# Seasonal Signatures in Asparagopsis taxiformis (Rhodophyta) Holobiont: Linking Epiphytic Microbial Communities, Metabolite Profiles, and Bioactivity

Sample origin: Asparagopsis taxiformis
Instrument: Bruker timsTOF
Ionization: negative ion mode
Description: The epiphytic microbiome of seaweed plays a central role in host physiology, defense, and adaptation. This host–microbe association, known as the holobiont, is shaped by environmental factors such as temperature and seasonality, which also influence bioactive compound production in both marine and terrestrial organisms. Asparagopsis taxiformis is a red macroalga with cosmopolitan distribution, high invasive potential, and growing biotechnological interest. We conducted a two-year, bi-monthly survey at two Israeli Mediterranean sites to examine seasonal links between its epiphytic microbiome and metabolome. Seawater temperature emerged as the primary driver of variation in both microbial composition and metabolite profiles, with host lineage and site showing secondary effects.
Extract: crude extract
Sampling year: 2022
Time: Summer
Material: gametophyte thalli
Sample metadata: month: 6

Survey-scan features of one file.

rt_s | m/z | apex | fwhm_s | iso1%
658 | 467.233 | 4.7e3 | 53 | 34
658 | 759.618 | 3.8e3 | 56 | 61
658 | 403.325 | 3.6e3 | 70 | -
658 | 351.203 | 3.2e3 | 101 | -
658 | 755.528 | 3.0e3 | 36 | -
659 | 473.386 | 2.5e5 | 63 | 36
659 | 533.407 | 1.5e5 | 56 | 42
659 | 617.483 | 7.4e4 | 71 | 52
659 | 701.595 | 6.8e4 | 48 | 56
659 | 239.078 | 3.6e4 | 71 | 16
659 | 785.670 | 2.7e4 | 56 | -
659 | 689.580 | 2.6e4 | 69 | -
659 | 534.355 | 2.5e4 | 49 | -
659 | 593.374 | 2.0e4 | 49 | -
659 | 365.165 | 1.4e4 | 71 | 32
659 | 462.359 | 1.3e4 | 7 | -
659 | 677.450 | 8.3e3 | 40 | 54
659 | 161.101 | 6.1e3 | 52 | -
659 | 485.272 | 3.8e3 | 64 | 33
659 | 172.843 | 3.2e3 | 56 | -
659 | 539.327 | 2.5e3 | 74 | -
659 | 845.637 | 2.4e3 | 38 | 59
661 | 449.295 | 4.3e4 | 91 | 40
661 | 305.198 | 4.2e4 | 77 | 23
661 | 715.610 | 5.3e3 | 67 | 60
661 | 127.001 | 3.8e3 | 60 | -
661 | 299.045 | 3.5e3 | 84 | -
661 | 501.417 | 3.1e3 | 55 | -
661 | 552.463 | 3.0e3 | 8 | -
661 | 479.306 | 2.8e3 | 57 | 44
661 | 548.425 | 2.8e3 | 67 | -
661 | 630.508 | 2.7e3 | 26 | -
661 | 813.573 | 2.5e3 | 41 | -
663 | 831.676 | 8.9e3 | 69 | 67
663 | 639.521 | 5.5e3 | 35 | -
663 | 380.715 | 4.1e3 | 41 | -
663 | 561.438 | 2.7e3 | 41 | -
663 | 823.557 | 2.7e3 | 73 | -
664 | 519.391 | 3.1e5 | 88 | 36
664 | 687.579 | 1.1e5 | 66 | 51
664 | 663.488 | 6.1e3 | 88 | -
664 | 704.572 | 3.9e3 | 22 | -
664 | 788.673 | 2.7e3 | 63 | -
665 | 493.390 | 1.9e4 | 6 | 32
665 | 479.375 | 9.0e3 | 6 | 35
667 | 282.281 | 2.9e4 | 10 | 20
667 | 690.581 | 8.8e3 | 68 | 29
667 | 672.275 | 7.4e3 | 7 | 33
668 | 311.296 | 1.5e4 | 7 | -
668 | 720.295 | 8.8e3 | 16 | -
668 | 973.512 | 4.6e3 | 14 | 53
668 | 703.301 | 3.0e3 | 11 | -
670 | 686.309 | 3.1e5 | 10 | 31
670 | 700.325 | 1.1e5 | 10 | 30
670 | 676.280 | 2.8e4 | 11 | 28
670 | 516.288 | 1.3e4 | 11 | 34
670 | 640.301 | 7.2e3 | 11 | 39
670 | 476.276 | 6.4e3 | 10 | 30
670 | 692.265 | 6.3e3 | 7 | -
670 | 959.496 | 6.3e3 | 15 | 58
670 | 841.533 | 6.2e3 | 7 | 60
670 | 496.282 | 4.9e3 | 11 | -
670 | 855.548 | 4.5e3 | 5 | -
670 | 391.021 | 4.1e3 | 8 | -
670 | 949.467 | 3.8e3 | 18 | 56
670 | 300.255 | 3.5e3 | 5 | -
670 | 452.018 | 3.0e3 | 8 | -
670 | 556.302 | 2.4e3 | 10 | -
671 | 564.345 | 8.1e3 | 5 | -
671 | 182.989 | 4.5e3 | 168 | -
673 | 648.312 | 1.0e4 | 10 | -
673 | 662.328 | 5.2e3 | 9 | 35
673 | 745.469 | 4.6e3 | 6 | -
673 | 688.271 | 2.4e3 | 5 | -
674 | 434.309 | 6.6e4 | 6 | 25
674 | 343.021 | 9.5e3 | 7 | -
674 | 337.312 | 4.9e3 | 7 | -
674 | 359.016 | 3.6e3 | 5 | -
674 | 139.021 | 3.5e3 | 5 | -
676 | 1012.559 | 2.8e3 | 16 | 52
676 | 674.289 | 2.7e3 | 10 | -
679 | 1002.530 | 2.4e3 | 21 | -
680 | 640.289 | 4.8e3 | 10 | -
681 | 460.343 | 5.4e3 | 7 | 39
687 | 298.239 | 5.2e3 | 8 | -
689 | 676.270 | 3.8e4 | 13 | 30
689 | 682.334 | 2.6e3 | 13 | -
690 | 690.284 | 7.8e4 | 14 | 30
690 | 284.260 | 2.8e4 | 14 | 20
690 | 666.239 | 1.0e4 | 11 | 29
695 | 314.894 | 2.7e3 | 15 | -
696 | 154.948 | 5.3e3 | 59 | -
700 | 236.916 | 3.5e4 | 14 | -
700 | 516.289 | 6.2e3 | 18 | 30
700 | 237.916 | 5.7e3 | 15 | -
700 | 476.276 | 2.8e3 | 22 | -
701 | 176.950 | 4.6e3 | 16 | -
701 | 376.856 | 4.1e3 | 8 | -
701 | 239.912 | 3.7e3 | 13 | -
701 | 318.886 | 3.2e3 | 10 | -
701 | 378.853 | 2.5e3 | 11 | -
702 | 700.325 | 2.7e4 | 22 | 32
702 | 238.913 | 1.7e4 | 13 | -
702 | 240.909 | 4.4e3 | 12 | -
702 | 680.318 | 3.0e3 | 21 | -
703 | 178.945 | 4.9e3 | 13 | -
703 | 180.941 | 3.4e3 | 12 | -
704 | 158.939 | 2.4e3 | 14 | -
708 | 246.899 | 5.2e3 | 21 | -
711 | 352.863 | 6.2e3 | 19 | -
711 | 286.891 | 4.4e3 | 20 | -
712 | 118.952 | 7.2e3 | 18 | -
715 | 120.949 | 3.1e3 | 18 | -
716 | 392.857 | 4.4e3 | 23 | -
717 | 145.971 | 2.7e3 | 17 | -
718 | 458.828 | 2.5e3 | 50 | -
721 | 368.885 | 2.4e3 | 54 | -
725 | 456.835 | 4.8e3 | 41 | -
725 | 620.785 | 4.2e3 | 24 | -
725 | 401.871 | 4.0e3 | 36 | -
726 | 824.726 | 8.3e3 | 28 | -
726 | 355.874 | 3.8e3 | 34 | -
726 | 840.700 | 2.4e3 | 35 | -
727 | 144.976 | 2.5e4 | 44 | -
727 | 408.856 | 6.4e3 | 30 | -
727 | 640.782 | 4.9e3 | 28 | 41
727 | 930.690 | 3.5e3 | 30 | -
727 | 693.764 | 2.7e3 | 24 | -
727 | 746.746 | 2.6e3 | 22 | -
728 | 376.907 | 4.1e3 | 45 | -
728 | 166.958 | 2.6e3 | 50 | -
728 | 401.371 | 2.5e3 | 22 | -
728 | 734.736 | 2.4e3 | 37 | -
728 | 540.821 | 2.4e3 | 46 | -
729 | 100.986 | 1.7e4 | 52 | -
729 | 718.762 | 7.0e3 | 26 | -
729 | 685.777 | 4.3e3 | 23 | -
731 | 400.869 | 4.9e4 | 33 | -
731 | 228.932 | 2.5e4 | 50 | -
731 | 506.833 | 1.2e4 | 34 | -
731 | 632.795 | 6.5e3 | 23 | -
731 | 559.816 | 5.9e3 | 27 | -
731 | 546.825 | 5.5e3 | 35 | -
731 | 522.807 | 3.1e3 | 34 | -
731 | 738.759 | 2.6e3 | 22 | -
732 | 334.897 | 3.7e4 | 41 | 4
732 | 440.861 | 1.8e4 | 33 | -
732 | 347.887 | 1.6e4 | 28 | 11
732 | 612.798 | 1.5e4 | 28 | -
732 | 579.813 | 6.8e3 | 27 | -
732 | 665.780 | 6.1e3 | 24 | -
732 | 350.871 | 5.4e3 | 53 | -
732 | 628.772 | 3.1e3 | 34 | -
732 | 114.935 | 2.4e3 | 47 | -
733 | 188.940 | 3.7e4 | 55 | -
733 | 294.904 | 2.8e4 | 44 | 5
733 | 367.883 | 1.5e4 | 29 | -
733 | 206.950 | 1.5e4 | 55 | -
733 | 587.800 | 3.9e3 | 28 | -
733 | 244.906 | 3.6e3 | 63 | -
733 | 726.749 | 2.4e3 | 30 | -
734 | 416.900 | 3.3e3 | 43 | -
734 | 270.943 | 3.0e3 | 51 | -
734 | 771.744 | 2.6e3 | 24 | -
735 | 416.842 | 6.5e3 | 42 | -
735 | 140.978 | 4.2e3 | 38 | -
735 | 162.960 | 4.2e3 | 50 | -
735 | 673.767 | 3.3e3 | 25 | -
735 | 562.801 | 2.8e3 | 38 | -
735 | 160.950 | 2.6e3 | 35 | -
736 | 312.915 | 1.2e4 | 49 | -
736 | 310.878 | 4.7e3 | 56 | -
737 | 375.870 | 5.1e3 | 37 | -
737 | 384.877 | 4.8e3 | 38 | -
737 | 310.936 | 3.0e3 | 52 | -
738 | 373.886 | 2.6e3 | 46 | -
741 | 194.906 | 1.1e4 | 76 | -
742 | 417.861 | 4.5e3 | 41 | -
742 | 434.855 | 4.4e3 | 61 | -
777 | 141.017 | 5.1e3 | 125 | -
798 | 217.003 | 3.5e3 | 49 | -
809 | 288.888 | 3.2e3 | 63 | -
811 | 434.847 | 3.3e3 | 55 | -
812 | 328.881 | 5.0e3 | 62 | -
814 | 222.915 | 4.9e3 | 68 | -
815 | 394.852 | 4.7e3 | 54 | -
815 | 364.875 | 2.6e3 | 39 | -
815 | 344.879 | 2.5e3 | 37 | -
816 | 291.896 | 2.8e3 | 24 | -
817 | 310.878 | 4.2e3 | 51 | -
819 | 347.887 | 2.7e3 | 31 | -
820 | 144.965 | 4.0e3 | 13 | -
820 | 299.045 | 3.2e3 | 13 | -
822 | 239.078 | 3.2e4 | 9 | 16
822 | 221.068 | 5.3e3 | 9 | -
822 | 301.052 | 4.3e3 | 8 | -
824 | 261.060 | 7.4e3 | 9 | 17
825 | 293.176 | 6.9e4 | 6 | 18
825 | 236.106 | 1.9e4 | 6 | 13
825 | 221.155 | 1.2e4 | 6 | -
825 | 220.147 | 9.9e3 | 6 | -
825 | 315.158 | 6.2e3 | 6 | -
825 | 355.151 | 2.8e3 | 5 | -
827 | 506.833 | 3.6e3 | 36 | -
830 | 350.871 | 4.3e3 | 46 | -
832 | 440.861 | 5.4e3 | 38 | -
832 | 456.835 | 2.7e3 | 41 | -
833 | 416.843 | 3.9e3 | 40 | -
835 | 277.185 | 9.9e3 | 7 | 18
835 | 122.968 | 9.9e3 | 50 | -
835 | 209.155 | 3.3e3 | 4 | -
837 | 235.122 | 1.5e4 | 7 | -
837 | 221.155 | 1.1e4 | 7 | -
837 | 292.193 | 7.1e3 | 5 | -
837 | 265.148 | 3.9e3 | 5 | -
838 | 291.200 | 6.7e3 | 6 | -
839 | 206.155 | 3.2e3 | 5 | -
840 | 311.169 | 5.5e3 | 6 | -
840 | 171.139 | 2.6e3 | 6 | -
842 | 305.216 | 4.7e3 | 7 | -
844 | 325.185 | 4.4e3 | 7 | -
848 | 339.200 | 3.2e3 | 6 | -
852 | 473.283 | 4.2e3 | 5 | -
858 | 365.164 | 7.2e3 | 33 | 31
859 | 199.170 | 3.3e3 | 5 | -
863 | 330.291 | 4.6e3 | 42 | -
863 | 453.271 | 2.4e3 | 24 | -
864 | 473.386 | 1.1e4 | 31 | 39
864 | 389.310 | 8.4e3 | 34 | -
865 | 700.325 | 2.0e4 | 32 | 29
865 | 305.198 | 1.6e4 | 35 | 26
866 | 329.289 | 1.6e4 | 41 | -
866 | 686.309 | 9.3e3 | 27 | -
866 | 443.243 | 8.3e3 | 28 | 32
866 | 225.186 | 3.0e3 | 5 | -
866 | 476.276 | 2.5e3 | 36 | -
866 | 680.319 | 2.4e3 | 32 | -
867 | 511.360 | 3.6e3 | 25 | -
867 | 718.315 | 3.5e3 | 42 | -
867 | 390.312 | 2.7e3 | 30 | -
868 | 407.266 | 2.3e4 | 36 | 33
868 | 516.289 | 4.6e3 | 28 | -
868 | 533.352 | 3.0e3 | 32 | -
868 | 510.365 | 2.8e3 | 26 | -
869 | 467.287 | 4.3e3 | 38 | 39
869 | 690.284 | 3.3e3 | 35 | -
869 | 687.313 | 3.3e3 | 26 | -
871 | 509.362 | 7.4e3 | 26 | -
871 | 445.240 | 3.4e3 | 29 | -
872 | 312.291 | 4.5e3 | 34 | -
872 | 676.280 | 4.1e3 | 29 | 33
872 | 172.958 | 2.4e3 | 40 | -
873 | 533.407 | 4.6e3 | 30 | -
873 | 677.550 | 2.9e3 | 26 | -
876 | 429.248 | 3.5e3 | 41 | -
878 | 205.160 | 3.6e4 | 6 | 15
878 | 239.202 | 2.9e3 | 7 | -
886 | 227.202 | 1.5e4 | 6 | 16
